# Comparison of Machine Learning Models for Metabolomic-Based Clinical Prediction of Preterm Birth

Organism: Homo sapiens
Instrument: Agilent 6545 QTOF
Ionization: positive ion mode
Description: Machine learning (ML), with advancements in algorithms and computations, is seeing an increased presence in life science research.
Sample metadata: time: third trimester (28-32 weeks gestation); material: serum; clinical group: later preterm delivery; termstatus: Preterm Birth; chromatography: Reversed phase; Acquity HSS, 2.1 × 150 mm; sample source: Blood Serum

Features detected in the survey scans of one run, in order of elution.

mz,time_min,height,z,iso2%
753.495,9.27,7.9e2,-,-
99.969,9.27,3.1e2,-,-
227.200,9.28,1.0e3,-,-
156.965,9.29,3.1e2,-,-
182.961,9.29,2.7e2,-,-
305.208,9.29,4.4e2,-,-
279.098,9.30,7.0e2,-,-
325.197,9.31,1.4e3,-,-
388.242,9.31,1.2e3,2,-
288.920,9.31,3.0e2,-,-
754.498,9.31,2.7e2,-,-
571.354,9.31,6.6e2,2,-
679.458,9.31,5.7e2,-,-
126.963,9.33,3.1e2,-,-
431.296,9.34,1.4e3,1,-
110.008,9.34,4.2e2,-,-
314.341,9.34,4.7e2,-,-
279.156,9.34,3.8e2,-,-
266.638,9.35,1.3e3,2,-
546.862,9.35,3.2e2,-,-
516.304,9.35,1.0e3,-,-
549.341,9.35,9.7e2,-,-
366.229,9.35,4.2e2,-,-
383.166,9.36,4.5e2,-,-
70.493,9.36,4.3e2,-,-
366.175,9.36,3.2e2,-,-
710.472,9.37,5.1e2,-,-
527.830,9.37,7.8e2,2,-
365.171,9.38,1.3e3,-,-
524.851,9.38,4.8e2,-,-
709.469,9.38,1.4e3,-,-
549.843,9.38,5.6e2,-,-
511.286,9.39,4.0e2,-,-
353.228,9.39,4.0e2,-,-
214.917,9.39,3.6e2,-,-
415.210,9.39,2.8e2,-,-
439.229,9.42,7.4e2,-,-
277.177,9.42,3.4e2,-,-
527.329,9.43,1.3e3,-,-
274.180,9.43,9.3e2,-,-
57.069,9.43,3.6e2,-,-
78.999,9.43,3.4e2,-,-
298.177,9.43,7.9e2,-,-
220.133,9.43,5.3e2,-,-
291.156,9.43,5.2e2,-,-
360.147,9.43,3.6e2,-,-
223.987,9.43,2.7e2,-,-
366.164,9.44,8.3e2,-,-
418.163,9.44,5.2e2,-,-
139.987,9.44,2.7e2,-,-
401.173,9.44,1.1e3,-,-
161.096,9.44,1.0e3,-,-
329.207,9.44,8.0e2,-,-
336.194,9.44,4.5e2,-,-
258.079,9.44,3.9e2,-,-
367.169,9.44,3.6e2,-,-
259.167,9.45,6.2e2,-,-
217.158,9.45,4.4e2,-,-
178.088,9.45,6.3e2,-,-
305.208,9.45,5.6e2,-,-
391.186,9.45,3.3e2,-,-
70.494,9.45,3.0e2,-,-
485.144,9.46,5.1e2,-,-
228.101,9.46,4.6e2,-,-
505.315,9.47,1.6e3,2,-
502.837,9.47,6.2e2,-,-
478.291,9.47,5.1e2,-,-
367.208,9.47,3.8e2,-,-
167.013,9.47,3.6e2,-,-
99.969,9.47,2.7e2,-,-
666.445,9.48,6.5e2,-,-
247.168,9.48,3.4e2,-,-
92.006,9.48,4.9e2,-,-
226.951,9.49,2.5e2,-,-
156.965,9.49,2.4e2,-,-
295.187,9.50,5.5e2,-,-
387.270,9.50,3.5e2,-,-
249.182,9.50,1.3e3,-,-
483.804,9.51,1.1e3,2,-
359.217,9.51,6.3e2,-,-
126.965,9.51,2.6e2,-,-
346.132,9.51,1.1e3,-,-
319.223,9.51,2.9e2,-,-
348.130,9.52,7.8e2,-,-
370.111,9.52,6.0e2,-,-
368.114,9.53,8.1e2,-,-
480.824,9.53,5.8e2,-,-
502.291,9.53,3.4e2,-,-
208.133,9.53,2.9e2,-,-
341.207,9.53,1.2e3,-,-
167.013,9.53,4.2e2,-,-
288.920,9.53,2.8e2,-,-
622.419,9.55,6.8e2,-,-
462.292,9.55,3.8e2,-,-
459.313,9.55,3.3e2,-,-
604.291,9.55,2.9e2,-,-
200.201,9.55,6.0e2,-,-
288.632,9.56,4.3e2,-,-
644.401,9.56,3.9e2,2,-
209.154,9.56,3.2e2,-,-
482.322,9.56,9.9e2,-,-
622.389,9.56,7.2e2,2,-
458.811,9.57,5.6e2,-,-
566.320,9.58,6.9e2,-,-
484.305,9.58,2.9e2,-,-
99.969,9.58,2.9e2,-,-
260.638,9.59,4.9e2,-,-
504.305,9.59,3.8e2,-,-
291.647,9.60,7.4e2,-,-
189.091,9.60,4.9e2,-,-
78.999,9.60,3.9e2,-,-
383.166,9.60,3.5e2,-,-
348.164,9.60,2.4e2,-,-
279.156,9.61,1.5e3,-,-
284.330,9.61,7.8e2,-,-
257.175,9.61,3.6e2,-,-
64.015,9.61,2.8e2,-,-
341.126,9.61,4.1e2,-,-
197.095,9.61,3.6e2,-,-
461.791,9.62,1.0e3,-,-
168.578,9.63,8.2e2,-,-
110.008,9.63,4.0e2,-,-
855.562,9.64,3.6e2,-,-
258.623,9.64,1.1e3,2,-
600.877,9.64,6.1e2,-,-
548.274,9.64,3.5e2,-,-
282.622,9.64,3.2e2,-,-
526.295,9.65,1.4e3,1,-
500.273,9.65,1.2e3,1,-
291.231,9.65,6.0e2,-,-
70.494,9.65,3.8e2,-,-
313.096,9.65,3.1e2,-,-
365.171,9.65,3.0e2,-,-
454.247,9.65,2.8e2,-,-
572.434,9.65,2.6e2,-,-
179.106,9.66,5.5e2,-,-
274.273,9.66,3.8e2,-,-
524.273,9.68,7.6e2,-,-
270.623,9.68,6.9e2,-,-
428.285,9.68,3.3e2,-,-
139.987,9.68,4.3e2,-,-
214.917,9.68,3.0e2,-,-
112.956,9.68,2.5e2,-,-
600.375,9.69,9.3e2,-,-
578.392,9.69,6.9e2,-,-
436.798,9.69,6.5e2,-,-
271.133,9.69,3.5e2,-,-
377.171,9.69,2.7e2,-,-
303.646,9.70,6.9e2,-,-
578.363,9.71,1.3e3,2,-
200.201,9.71,6.5e2,-,-
564.302,9.71,3.4e2,-,-
590.320,9.71,1.3e3,1,-
287.130,9.71,1.2e3,1,-
414.785,9.71,4.8e2,-,-
540.315,9.71,4.8e2,-,-
287.632,9.72,7.6e2,2,-
548.297,9.72,4.4e2,2,-
642.246,9.72,4.4e2,-,-
330.117,9.72,4.1e2,-,-
289.631,9.72,1.1e3,2,-
558.291,9.72,4.3e2,-,-
621.280,9.73,8.3e2,-,-
271.658,9.73,5.9e2,-,-
619.255,9.73,5.4e2,-,-
801.986,9.73,4.9e2,-,-
550.302,9.73,3.8e2,-,-
546.793,9.73,3.7e2,2,-
281.643,9.73,3.7e2,-,-
678.295,9.73,3.3e2,-,-
604.290,9.74,1.2e3,1,-
292.148,9.74,1.1e3,-,-
811.537,9.74,8.0e2,-,-
575.884,9.74,3.8e2,-,-
651.297,9.74,3.2e2,-,-
418.266,9.74,2.8e2,-,-
551.311,9.74,8.1e2,2,-
299.218,9.74,6.0e2,-,-
300.633,9.74,4.1e2,-,-
628.298,9.75,5.7e2,-,-
325.670,9.75,3.5e2,-,-
556.349,9.76,1.5e3,-,-
314.341,9.76,5.8e2,-,-
812.540,9.77,3.0e2,-,-
219.195,9.78,4.2e2,-,-
273.109,9.79,1.1e3,-,-
307.165,9.79,3.9e2,-,-
291.192,9.80,4.1e2,-,-
377.172,9.80,3.5e2,-,-
411.271,9.80,7.6e2,-,-
695.436,9.80,2.9e2,-,-
454.291,9.81,8.0e2,-,-
553.871,9.81,7.0e2,-,-
476.272,9.81,3.2e2,-,-
246.624,9.81,2.6e2,-,-
556.851,9.81,9.9e2,2,-
417.764,9.82,9.0e2,-,-
167.013,9.82,3.6e2,-,-
105.953,9.82,3.1e2,-,-
347.160,9.82,1.3e3,1,-
279.194,9.83,4.7e2,-,-
249.182,9.83,3.5e2,-,-
194.117,9.83,2.8e2,-,-
214.917,9.83,2.7e2,-,-
767.510,9.84,1.1e3,1,-
110.008,9.84,3.4e2,-,-
288.920,9.84,2.5e2,-,-
737.500,9.84,4.6e2,-,-
395.752,9.85,7.2e2,-,-
70.494,9.85,4.0e2,-,-
471.287,9.85,3.1e2,-,-
391.163,9.85,2.9e2,-,-
231.906,9.85,2.7e2,-,-
90.976,9.86,6.2e2,-,-
263.198,9.86,3.8e2,-,-
64.016,9.86,3.0e2,-,-
534.838,9.87,1.2e3,-,-
673.422,9.87,4.5e2,-,-
531.858,9.87,7.2e2,2,-
78.999,9.87,4.6e2,-,-
509.845,9.88,7.7e2,2,-
456.613,9.90,3.1e2,-,-
339.213,9.90,7.4e2,-,-
580.290,9.90,2.6e2,-,-
203.971,9.90,2.5e2,-,-
297.146,9.92,4.1e2,-,-
319.223,9.92,3.5e2,-,-
512.825,9.92,1.4e3,-,-
105.953,9.92,3.9e2,-,-
167.013,9.93,2.9e2,-,-
373.237,9.93,5.9e2,-,-
651.409,9.95,7.1e2,2,-
501.332,9.95,5.2e2,-,-
315.194,9.95,5.1e2,-,-
100.076,9.95,4.3e2,-,-
421.745,9.95,5.4e2,-,-
490.340,9.95,4.2e2,-,-
197.593,9.95,4.2e2,-,-
177.080,9.95,3.8e2,-,-
117.960,9.95,2.8e2,-,-
184.003,9.96,4.1e2,-,-
332.137,9.96,3.5e2,-,-
161.096,9.96,1.3e3,-,-
274.180,9.96,7.5e2,-,-
332.190,9.96,5.5e2,-,-
479.319,9.96,4.5e2,-,-
165.075,9.96,4.1e2,-,-
145.955,9.96,3.6e2,-,-
400.124,9.96,3.5e2,-,-
214.917,9.96,2.8e2,-,-
225.911,9.96,2.4e2,-,-
249.183,9.97,9.5e2,-,-
332.220,9.97,7.3e2,-,-
328.178,9.97,5.8e2,-,-
410.146,9.97,4.0e2,-,-
203.106,9.97,3.0e2,-,-
408.122,9.97,2.8e2,-,-
110.008,9.97,2.5e2,-,-
215.106,9.97,1.4e3,2,-
393.157,9.97,1.2e3,-,-
449.148,9.97,8.5e2,-,-
546.353,9.97,8.3e2,-,-
218.105,9.97,4.0e2,-,-
490.812,9.98,1.5e3,-,-
489.338,9.98,1.5e3,-,-
194.593,9.98,1.5e3,2,-
206.101,9.98,1.4e3,2,-
325.199,9.98,1.0e3,-,-
182.961,9.98,4.5e2,-,-
165.054,9.98,3.7e2,-,-
568.335,9.98,3.1e2,-,-
639.385,9.98,4.5e2,-,-
203.971,9.98,4.0e2,-,-
629.898,10.00,8.3e2,-,-
943.988,10.00,2.8e2,-,-
305.208,10.00,3.7e2,-,-
487.832,10.01,7.5e2,2,-
626.918,10.01,2.7e2,-,-
630.399,10.01,2.5e2,-,-
519.985,10.02,3.1e2,-,-
319.224,10.02,2.8e2,-,-
71.990,10.03,3.2e2,-,-
117.959,10.03,2.7e2,-,-
246.623,10.03,1.2e3,2,-
539.317,10.03,6.7e2,-,-
498.254,10.03,2.9e2,-,-
607.885,10.05,8.5e2,2,-
113.963,10.05,3.7e2,-,-
629.396,10.05,9.9e2,-,-
504.306,10.05,3.9e2,-,-
214.917,10.05,2.7e2,-,-
505.309,10.06,4.6e2,-,-
327.191,10.06,4.3e2,-,-
468.799,10.07,1.4e3,-,-
261.182,10.07,3.0e2,-,-
465.819,10.07,8.4e2,-,-
429.142,10.07,7.4e2,-,-
680.462,10.07,6.2e2,-,-
92.503,10.07,5.9e2,-,-
269.208,10.07,3.1e2,-,-
279.156,10.07,3.0e2,-,-
431.139,10.07,2.9e2,-,-
457.306,10.08,4.6e2,-,-
505.644,10.08,3.2e2,-,-
110.008,10.08,2.8e2,-,-
605.407,10.08,2.6e2,-,-
607.383,10.09,1.2e3,-,-
70.494,10.09,3.8e2,-,-
674.502,10.09,2.5e2,-,-
466.321,10.11,4.4e2,-,-
581.294,10.11,3.8e2,-,-
126.963,10.11,3.3e2,-,-
467.260,10.11,1.4e3,1,-
604.905,10.11,4.3e2,-,-
269.643,10.11,4.3e2,-,-
296.145,10.12,5.7e2,-,-
618.246,10.12,4.8e2,-,-
526.301,10.12,4.0e2,-,-
309.622,10.12,3.6e2,-,-
913.604,10.12,3.5e2,-,-
356.526,10.12,3.3e2,-,-
523.297,10.12,2.8e2,-,-
597.280,10.12,9.8e2,-,-
765.986,10.12,7.9e2,2,-
276.633,10.12,7.3e2,-,-
534.291,10.12,4.0e2,-,-
280.171,10.12,4.0e2,-,-
277.631,10.12,3.3e2,-,-
525.298,10.12,3.2e2,-,-
580.290,10.13,1.3e3,-,-
295.643,10.13,7.1e2,-,-
349.059,10.13,2.7e2,-,-
991.669,10.13,6.3e2,1,-
268.649,10.14,1.1e3,-,-
585.872,10.14,9.4e2,-,-
524.299,10.14,5.6e2,2,-
598.271,10.14,4.3e2,-,-
540.821,10.14,3.6e2,-,-
277.135,10.14,3.2e2,-,-
595.255,10.14,5.6e2,-,-
654.295,10.14,4.1e2,-,-
522.796,10.14,3.1e2,-,-
301.641,10.14,3.0e2,-,-
292.654,10.15,1.4e3,2,-
298.144,10.15,8.0e2,-,-
445.311,10.15,3.9e2,-,-
112.019,10.15,2.6e2,-,-
540.316,10.16,5.9e2,-,-
267.172,10.16,5.0e2,-,-
313.669,10.16,4.0e2,-,-
490.635,10.16,3.2e2,-,-
435.293,10.17,4.6e2,-,-
702.945,10.17,2.9e2,-,-
869.578,10.17,5.1e2,-,-
586.373,10.18,4.2e2,-,-
446.786,10.19,1.3e3,-,-
583.394,10.19,4.0e2,-,-
212.053,10.19,3.6e2,-,-
443.806,10.20,7.2e2,2,-
582.892,10.21,4.4e2,-,-
250.177,10.21,3.6e2,-,-
636.436,10.23,5.8e2,-,-
343.223,10.23,8.3e2,-,-
319.223,10.23,8.2e2,-,-
280.654,10.23,8.2e2,-,-
560.879,10.23,6.8e2,-,-
544.335,10.24,7.0e2,-,-
475.959,10.24,4.3e2,-,-
269.209,10.24,3.3e2,-,-
561.381,10.25,4.4e2,-,-
140.951,10.26,7.5e2,-,-
70.494,10.26,4.0e2,-,-
110.008,10.26,3.2e2,-,-
70.991,10.27,1.4e3,-,-
680.431,10.27,5.6e2,2,-
90.976,10.27,3.5e2,-,-
461.283,10.28,4.1e2,3,-
702.443,10.28,3.7e2,-,-
160.955,10.28,3.2e2,-,-
231.907,10.28,2.8e2,-,-
243.135,10.29,4.6e2,-,-
552.364,10.29,3.2e2,-,-
85.941,10.29,3.0e2,-,-
204.138,10.30,8.6e2,-,-
825.552,10.30,7.5e2,-,-
539.367,10.30,4.5e2,-,-
78.999,10.30,4.1e2,-,-
214.917,10.30,2.9e2,-,-
424.772,10.30,1.1e3,-,-
530.352,10.30,4.5e2,-,-
421.793,10.31,6.0e2,-,-
538.866,10.32,7.7e2,-,-
655.938,10.32,2.6e2,-,-
114.956,10.33,3.2e2,-,-
413.280,10.33,3.1e2,-,-
591.406,10.34,1.4e3,1,-
826.555,10.34,3.7e2,-,-
184.003,10.34,3.5e2,-,-
539.332,10.34,2.7e2,-,-
502.289,10.35,7.8e2,-,-
